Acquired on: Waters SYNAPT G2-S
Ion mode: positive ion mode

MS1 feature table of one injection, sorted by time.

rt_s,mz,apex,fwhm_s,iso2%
711,365.278,7.3e2,2,-
712,469.394,7.6e2,3,-
712,980.592,6.3e2,2,-
713,161.060,7.4e2,8,-
713,517.371,9.6e2,8,-
713,451.363,9.9e2,8,-
713,622.794,6.3e2,1,-
714,980.597,6.1e2,6,-
714,473.345,1.4e3,7,-
714,619.311,1.2e3,6,-
714,567.328,1.2e3,6,-
714,554.778,6.6e2,5,-
714,937.565,5.9e2,4,-
715,512.416,2.0e3,8,-
715,556.442,1.7e3,8,-
715,892.541,1.2e3,13,-
715,936.569,1.0e3,6,-
715,511.184,6.3e2,2,-
715,365.136,9.4e2,11,-
717,557.445,6.1e2,9,-
717,936.564,8.8e2,3,-
717,804.487,1.1e3,6,-
717,623.294,5.9e2,6,-
718,848.515,1.5e3,8,-
718,569.303,1.1e3,5,-
718,611.358,6.7e2,2,-
718,421.341,7.4e2,2,-
718,790.548,5.8e2,1,-
718,554.778,7.4e2,5,-
718,849.519,7.3e2,7,-
718,393.308,6.4e2,5,-
718,936.567,6.2e2,4,-
719,805.491,6.9e2,5,-
719,600.469,9.3e2,6,-
719,479.276,6.7e2,5,-
719,850.524,5.8e2,2,-
719,329.250,5.7e2,8,-
719,459.178,8.1e2,7,-
719,415.322,5.8e2,4,-
719,1020.366,1.0e3,4,-
720,451.364,6.4e2,6,-
722,1034.380,1.5e3,4,-
722,421.233,1.0e3,6,-
722,768.119,6.8e2,8,-
722,399.251,3.8e3,13,-
722,299.161,8.3e2,7,-
723,621.333,1.0e3,6,-
723,400.254,7.2e2,12,-
723,1035.383,9.9e2,1,-
724,335.125,2.3e3,14,-
725,428.037,6.6e2,11,-
726,385.179,7.1e2,9,-
726,240.232,9.8e2,10,-
727,384.565,1.1e3,10,-
727,517.695,2.7e3,17,-
727,1034.382,2.2e3,10,-
727,622.793,6.4e2,4,-
728,604.602,9.9e2,2,-
728,365.278,7.8e2,11,-
728,304.299,7.2e2,3,-
728,457.305,7.2e2,1,-
728,928.719,6.4e2,2,-
729,518.196,1.3e3,12,-
729,424.363,6.6e2,6,-
730,551.292,9.2e2,3,-
730,531.257,5.9e2,2,-
730,790.557,7.5e2,5,-
730,518.696,5.9e2,3,-
730,523.304,6.3e2,7,-
731,272.259,7.0e2,4,-
731,547.229,5.9e2,2,-
731,421.338,6.6e2,2,-
731,1035.387,9.9e2,9,-
732,892.553,5.8e2,3,-
732,468.389,9.5e2,11,-
733,296.295,5.7e2,4,-
733,365.276,6.9e2,17,-
734,421.340,6.9e2,6,-
734,603.323,5.8e2,3,-
735,892.541,1.0e3,7,-
735,936.567,6.1e2,7,-
737,622.792,6.0e2,4,-
737,848.515,9.8e2,8,-
737,512.420,7.5e2,4,-
737,149.024,1.1e3,21,-
738,579.535,7.8e2,4,-
738,413.291,6.3e2,6,-
738,517.373,7.6e2,1,-
740,892.538,6.2e2,2,-
740,600.469,5.7e2,3,-
740,928.708,6.9e2,4,-
740,421.341,8.1e2,2,-
741,384.564,6.9e2,2,-
742,630.618,6.2e2,8,-
743,606.556,1.5e3,3,-
743,240.231,7.3e2,2,-
744,421.233,7.6e2,3,-
746,630.621,6.4e2,4,-
747,790.553,7.2e2,3,-
747,133.065,5.7e2,3,-
